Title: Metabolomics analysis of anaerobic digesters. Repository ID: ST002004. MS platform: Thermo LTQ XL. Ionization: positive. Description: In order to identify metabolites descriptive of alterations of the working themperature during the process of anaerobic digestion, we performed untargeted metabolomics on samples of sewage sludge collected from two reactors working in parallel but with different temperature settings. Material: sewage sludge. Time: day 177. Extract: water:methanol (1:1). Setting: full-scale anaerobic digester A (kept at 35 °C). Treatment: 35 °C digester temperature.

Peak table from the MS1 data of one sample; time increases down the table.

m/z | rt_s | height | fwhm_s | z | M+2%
98.975 | 1135 | 1.6e4 | 9 | - | -
87.091 | 1135 | 1.4e4 | 4 | - | -
109.076 | 1135 | 9.5e3 | 35 | - | -
277.104 | 1135 | 8.7e3 | 10 | - | -
88.075 | 1137 | 5.1e4 | 5 | - | -
164.099 | 1137 | 1.1e4 | 21 | - | -
124.087 | 1137 | 8.3e3 | 13 | - | -
164.106 | 1138 | 5.9e4 | 12 | - | -
200.027 | 1138 | 2.0e4 | 13 | - | -
123.089 | 1138 | 9.3e3 | 21 | - | -
165.109 | 1139 | 1.9e5 | 74 | - | -
77.071 | 1139 | 2.1e4 | 22 | - | -
164.100 | 1139 | 1.3e4 | 22 | - | -
150.094 | 1139 | 1.2e4 | 75 | - | -
480.279 | 1139 | 1.1e4 | 21 | - | -
139.992 | 1139 | 1.1e4 | 6 | - | -
158.987 | 1139 | 1.0e4 | 12 | - | -
194.591 | 1139 | 9.2e3 | 42 | - | -
365.157 | 1139 | 8.9e3 | 13 | - | -
256.939 | 1139 | 8.2e3 | 30 | - | -
167.110 | 1139 | 8.0e3 | 22 | - | -
458.347 | 1140 | 2.8e4 | 19 | - | -
286.107 | 1140 | 1.5e4 | 12 | - | -
82.970 | 1140 | 1.2e4 | 103 | - | -
98.975 | 1143 | 1.4e4 | 6 | - | -
114.091 | 1143 | 1.2e4 | 12 | - | -
59.062 | 1143 | 7.4e3 | 8 | - | -
268.097 | 1144 | 2.1e4 | 10 | - | -
146.093 | 1144 | 1.9e4 | 6 | - | -
105.042 | 1144 | 1.2e4 | 9 | - | -
255.989 | 1144 | 1.0e4 | 13 | - | -
96.921 | 1144 | 8.2e3 | 16 | - | -
411.322 | 1144 | 7.4e3 | 13 | - | -
198.950 | 1145 | 9.7e3 | 17 | - | -
164.106 | 1146 | 4.1e4 | 13 | - | -
139.991 | 1146 | 8.7e3 | 25 | - | -
114.893 | 1146 | 8.0e3 | 27 | - | -
193.143 | 1146 | 7.9e3 | 8 | - | -
256.951 | 1146 | 7.4e3 | 15 | - | -
181.028 | 1147 | 3.6e5 | 102 | - | -
112.896 | 1147 | 2.0e4 | 10 | - | -
98.975 | 1147 | 1.7e4 | 15 | - | -
378.321 | 1147 | 8.6e3 | 19 | - | -
140.002 | 1148 | 3.7e5 | 8 | - | -
164.107 | 1148 | 6.5e4 | 11 | - | -
200.027 | 1148 | 1.6e4 | 23 | - | -
286.120 | 1148 | 1.5e4 | 18 | - | -
120.966 | 1149 | 3.0e4 | 14 | - | -
155.154 | 1149 | 1.2e4 | 15 | - | -
60.044 | 1150 | 1.9e4 | 5 | - | -
358.368 | 1150 | 1.1e4 | 46 | - | -
325.069 | 1150 | 1.1e4 | 5 | - | -
123.093 | 1150 | 9.9e3 | 8 | - | -
261.130 | 1150 | 7.9e3 | 6 | - | -
551.354 | 1150 | 7.4e3 | 23 | - | -
104.992 | 1151 | 1.2e4 | 15 | - | -
273.167 | 1151 | 8.6e3 | 8 | - | -
302.305 | 1152 | 1.0e4 | 45 | - | -
81.988 | 1152 | 3.2e4 | 13 | - | -
503.376 | 1152 | 1.1e4 | 49 | - | -
151.096 | 1155 | 1.1e4 | 39 | - | -
568.332 | 1155 | 9.1e3 | 22 | - | -
194.593 | 1156 | 7.7e3 | 20 | - | -
64.015 | 1157 | 3.5e5 | 16 | - | -
200.027 | 1157 | 1.1e4 | 24 | - | -
242.087 | 1157 | 1.0e4 | 35 | - | -
287.117 | 1158 | 8.8e4 | 31 | 1 | -
166.113 | 1158 | 1.3e4 | 48 | - | -
104.107 | 1158 | 1.0e4 | 22 | - | -
202.019 | 1158 | 7.7e3 | 23 | - | -
207.159 | 1159 | 9.5e3 | 9 | - | -
168.122 | 1159 | 7.3e3 | 31 | - | -
140.002 | 1160 | 3.4e5 | 21 | - | -
158.985 | 1160 | 1.0e4 | 15 | - | -
165.109 | 1161 | 1.9e5 | 22 | 1 | -
146.093 | 1161 | 2.2e4 | 5 | - | -
286.106 | 1161 | 1.3e4 | 24 | - | -
67.029 | 1161 | 8.0e3 | 10 | - | -
118.086 | 1161 | 2.3e4 | 14 | - | -
112.896 | 1161 | 1.7e4 | 7 | - | -
98.975 | 1162 | 1.8e4 | 8 | - | -
195.122 | 1162 | 8.6e3 | 7 | - | -
74.096 | 1163 | 1.1e5 | 188 | - | -
326.067 | 1163 | 1.3e4 | 28 | - | -
391.284 | 1163 | 1.1e4 | 23 | - | -
200.018 | 1164 | 1.0e4 | 12 | - | -
114.091 | 1165 | 1.2e4 | 7 | - | -
480.280 | 1165 | 7.9e3 | 12 | - | -
164.106 | 1166 | 5.4e4 | 12 | - | -
81.044 | 1166 | 9.2e3 | 8 | - | -
222.005 | 1167 | 1.5e4 | 43 | - | -
455.347 | 1167 | 1.4e4 | 20 | - | -
286.106 | 1168 | 1.1e4 | 14 | - | -
120.966 | 1169 | 2.7e4 | 6 | - | -
98.975 | 1169 | 1.6e4 | 5 | - | -
326.068 | 1169 | 1.4e4 | 13 | - | -
286.121 | 1169 | 1.3e4 | 13 | - | -
200.019 | 1170 | 1.2e4 | 8 | - | -
316.002 | 1170 | 9.1e3 | 16 | - | -
172.152 | 1170 | 9.7e3 | 9 | - | -
